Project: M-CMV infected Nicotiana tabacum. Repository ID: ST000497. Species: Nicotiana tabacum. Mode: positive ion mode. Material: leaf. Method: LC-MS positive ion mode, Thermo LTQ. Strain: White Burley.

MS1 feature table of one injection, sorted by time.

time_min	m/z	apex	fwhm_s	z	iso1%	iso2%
4.25	970.7	1.4e4	5	1	95	-
4.26	836.7	5.0e4	3	-	-	-
4.26	428.3	2.4e4	4	-	-	-
4.26	238.2	2.3e4	3	-	-	-
4.26	412.1	2.3e4	5	-	-	-
4.26	375.4	2.1e4	7	-	-	-
4.26	367.4	1.6e4	6	-	-	-
4.26	549.3	1.6e4	2	-	-	-
4.26	414.9	1.5e4	4	-	-	-
4.26	260.2	1.4e4	3	-	-	-
4.27	237.2	2.8e4	3	-	-	-
4.27	838.6	2.1e4	6	-	-	-
4.27	411.4	1.6e4	5	-	-	-
4.28	804.7	3.9e4	3	-	-	-
4.28	433.5	3.4e4	2	-	-	-
4.28	953.9	2.9e4	3	-	-	-
4.28	105.1	2.4e4	17	-	-	-
4.28	521.5	1.7e4	2	-	-	-
4.28	522.7	1.4e4	3	-	-	-
4.29	807.6	5.1e4	6	1	75	-
4.29	268.1	5.0e4	2	-	-	-
4.29	830.6	2.6e4	2	-	-	-
4.29	640.3	2.6e4	4	1	38	-
4.29	744.5	2.1e4	10	-	-	-
4.29	273.3	2.0e4	3	-	-	-
4.29	976.6	1.7e4	2	1	81	-
4.29	269.2	1.6e4	3	-	-	-
4.29	415.6	1.5e4	7	-	-	-
4.30	645.5	2.9e4	3	1	38	-
4.30	829.6	2.0e4	3	-	-	-
4.30	824.6	1.8e4	8	1	84	-
4.30	820.7	1.5e4	3	-	-	-
4.30	476.4	1.4e4	8	-	-	-
4.30	750.6	1.7e4	9	-	-	-
4.30	972.6	1.6e4	5	1	63	-
4.31	518.4	1.7e4	4	-	-	-
4.31	872.5	1.7e4	5	-	-	-
4.31	862.7	1.4e4	6	-	-	-
4.31	468.3	1.3e4	10	-	-	-
4.31	266.2	1.3e4	26	-	-	-
4.32	344.3	7.6e4	2	1	34	-
4.32	301.3	4.4e4	26	-	-	-
4.32	265.3	2.1e4	2	-	-	-
4.32	283.3	1.5e4	6	-	-	-
4.32	282.3	1.4e4	9	-	-	-
4.33	701.6	6.0e4	4	1	37	-
4.33	390.5	4.1e4	3	-	-	-
4.33	471.4	2.9e4	2	1	39	-
4.33	405.3	2.9e4	2	-	-	-
4.33	208.2	2.6e4	2	-	-	-
4.33	520.2	2.6e4	2	-	-	-
4.33	742.6	2.6e4	3	-	-	-
4.33	466.4	2.1e4	2	-	-	-
4.33	500.4	1.6e4	8	-	-	-
4.33	406.3	1.5e4	5	-	-	-
4.33	334.4	1.5e4	3	-	-	-
4.33	727.8	1.5e4	4	-	-	-
4.33	774.8	1.5e4	2	-	-	-
4.33	696.4	3.6e4	4	-	-	-
4.33	286.4	2.1e4	8	-	-	-
4.33	493.5	2.1e4	5	-	-	-
4.33	525.5	1.7e4	4	-	-	-
4.33	519.3	1.6e4	15	-	-	-
4.33	300.3	1.5e4	9	-	-	-
4.34	303.5	3.1e4	11	-	-	-
4.34	494.4	1.7e4	5	-	-	-
4.34	315.2	1.4e4	4	-	-	-
4.35	488.2	3.1e4	2	1	46	-
4.35	358.5	2.9e4	2	-	-	-
4.35	94.1	1.9e4	15	-	-	-
4.35	762.5	1.8e4	6	1	68	-
4.35	761.4	1.5e4	7	-	-	-
4.35	578.7	1.5e4	15	-	-	-
4.35	843.6	1.4e4	14	-	-	-
4.36	482.6	2.8e4	3	-	-	-
4.36	776.7	2.1e4	5	-	-	-
4.36	331.3	2.0e4	3	-	-	-
4.36	330.3	1.9e4	2	-	-	-
4.36	98.9	1.6e4	30	-	-	-
4.36	352.2	1.3e4	2	-	-	-
4.36	251.2	1.9e4	4	-	-	-
4.36	734.6	1.7e4	8	-	-	-
4.36	357.3	1.5e4	5	-	-	-
4.36	728.5	1.5e4	7	-	-	-
4.36	902.3	1.4e4	4	1	77	-
4.37	699.6	7.6e4	3	1	46	-
4.37	694.3	6.9e4	3	1	45	-
4.37	371.5	2.8e4	4	-	-	-
4.37	377.4	2.6e4	3	-	-	-
4.37	643.6	1.7e4	3	1	41	-
4.37	369.2	1.6e4	3	-	-	-
4.37	189.1	1.6e4	19	-	-	-
4.37	835.5	1.3e4	8	-	-	-
4.38	752.1	5.5e4	2	1	40	-
4.38	805.5	4.3e4	3	-	-	-
4.38	757.6	3.2e4	2	-	-	-
4.38	440.2	2.1e4	2	-	-	-
4.38	445.4	1.7e4	5	-	-	-
4.38	726.4	1.4e4	13	-	-	-
4.38	777.6	1.3e4	5	-	-	-
